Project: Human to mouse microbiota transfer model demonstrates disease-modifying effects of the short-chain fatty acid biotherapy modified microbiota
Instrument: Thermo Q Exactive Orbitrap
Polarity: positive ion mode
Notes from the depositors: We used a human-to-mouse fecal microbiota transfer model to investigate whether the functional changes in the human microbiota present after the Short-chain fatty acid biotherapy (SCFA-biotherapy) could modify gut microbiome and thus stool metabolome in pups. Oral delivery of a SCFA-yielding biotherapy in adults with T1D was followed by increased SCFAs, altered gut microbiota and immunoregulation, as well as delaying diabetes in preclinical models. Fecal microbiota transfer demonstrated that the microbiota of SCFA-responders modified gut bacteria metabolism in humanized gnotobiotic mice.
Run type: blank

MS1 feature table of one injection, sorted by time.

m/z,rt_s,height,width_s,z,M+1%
212.1366,1432,1.1e5,20,-,-
88.0753,1441,1.3e5,4,-,-
212.0177,1443,9.4e4,17,-,-
88.0756,1445,1.4e5,6,-,-
212.1785,1447,1.1e5,17,-,-
212.0509,1447,7.9e4,10,-,-
88.0757,1457,1.3e5,12,-,-
212.0563,1459,2.2e5,4,-,-
94.0453,1462,2.0e5,5,-,-
111.0394,1462,2.0e5,7,-,-
122.5474,1462,1.8e5,9,-,-
90.5261,1462,1.0e5,8,-,-
212.0193,1467,8.9e4,20,-,-
212.1348,1477,2.6e5,10,-,-
88.0757,1477,1.4e5,22,-,-
212.0508,1477,9.7e4,15,-,-
212.1759,1482,1.4e5,40,-,-
240.1429,1486,1.5e5,195,-,-
229.1550,1493,9.3e4,28,-,-
88.0756,1499,1.7e5,20,-,-
212.0515,1499,1.1e5,7,-,-
212.0098,1509,9.3e4,25,-,-
212.1808,1511,1.2e5,25,-,-
173.0812,1511,9.9e4,63,-,-
212.0153,1514,1.3e5,33,-,-
130.0502,1521,2.6e5,337,-,-
212.1402,1527,1.2e5,12,-,-
256.1659,1529,1.6e5,208,-,-
471.3548,1529,1.1e5,19,-,-
88.0756,1530,1.8e5,37,-,-
212.0143,1535,1.4e5,19,-,-
212.1717,1538,9.6e4,19,-,-
111.0394,1538,1.2e5,8,-,-
99.5314,1538,1.1e5,7,-,-
212.1819,1538,9.6e4,16,-,-
212.1771,1539,1.6e5,76,-,-
204.9013,1547,8.8e4,65,-,-
206.9347,1547,8.0e4,110,-,-
212.1398,1549,1.7e5,7,-,-
321.9398,1549,1.2e5,94,-,-
212.1470,1549,7.9e4,27,-,-
102.0341,1551,2.5e5,6,-,-
90.5260,1551,1.8e5,8,-,-
111.0395,1551,1.8e5,5,-,-
122.5474,1551,9.2e4,13,-,-
132.9662,1552,2.0e5,134,-,-
101.0253,1553,1.2e5,86,-,-
88.0757,1554,2.0e5,62,-,-
173.9930,1556,1.4e5,192,-,-
256.1389,1559,7.6e4,67,-,-
212.0186,1560,1.3e5,51,-,-
307.2130,1560,8.8e4,25,-,-
183.1024,1560,7.5e4,122,-,-
212.0098,1566,1.1e5,7,-,-
212.1810,1569,1.1e5,7,-,-
290.0891,1571,1.7e5,244,-,-
281.9219,1571,1.4e5,165,-,-
212.1770,1572,1.7e5,16,-,-
172.9589,1572,9.2e4,144,-,-
259.9398,1573,1.4e5,91,-,-
264.9096,1573,8.7e4,54,-,-
228.9162,1573,7.6e4,101,-,-
114.9555,1574,2.3e5,132,-,-
280.8873,1574,7.6e4,175,-,-
215.9499,1577,1.1e5,129,-,-
101.9844,1578,1.4e5,384,-,-
168.0697,1580,2.4e5,152,-,-
212.0197,1580,1.1e5,16,-,-
102.0221,1581,1.3e5,140,-,-
212.1405,1582,1.3e5,9,-,-
168.0440,1583,9.9e4,19,-,-
141.0661,1583,7.4e4,105,-,-
303.9292,1585,1.5e5,130,-,-
118.0352,1585,1.4e5,107,-,-
188.0922,1585,8.1e4,81,-,-
174.0768,1585,7.5e4,7,-,-
103.1231,1586,7.6e4,19,-,-
212.0502,1587,7.6e4,9,-,-
372.3114,1587,7.5e4,25,-,-
98.9949,1589,1.3e5,371,-,-
261.9725,1590,7.6e4,115,-,-
236.8978,1591,2.5e5,443,-,-
99.0405,1592,1.0e5,90,-,-
212.1729,1597,1.4e5,7,-,-
125.9866,1599,7.6e4,61,-,-
198.9385,1601,9.4e4,24,-,-
305.9629,1603,8.3e4,68,-,-
222.8847,1603,7.6e4,6,-,-
167.0475,1603,7.4e4,16,-,-
88.0755,1604,1.9e5,14,-,-
198.0975,1609,7.7e4,77,-,-
277.9504,1613,9.2e4,100,-,-
170.9260,1615,1.4e5,133,-,-
326.8840,1617,1.2e5,25,-,-
257.1494,1619,1.8e5,16,-,-
212.0101,1620,1.4e5,9,-,-
209.0693,1623,1.7e5,6,-,-
148.0396,1623,1.5e5,15,-,-
348.2175,1623,1.2e5,9,-,-
252.0484,1623,1.2e5,44,-,-
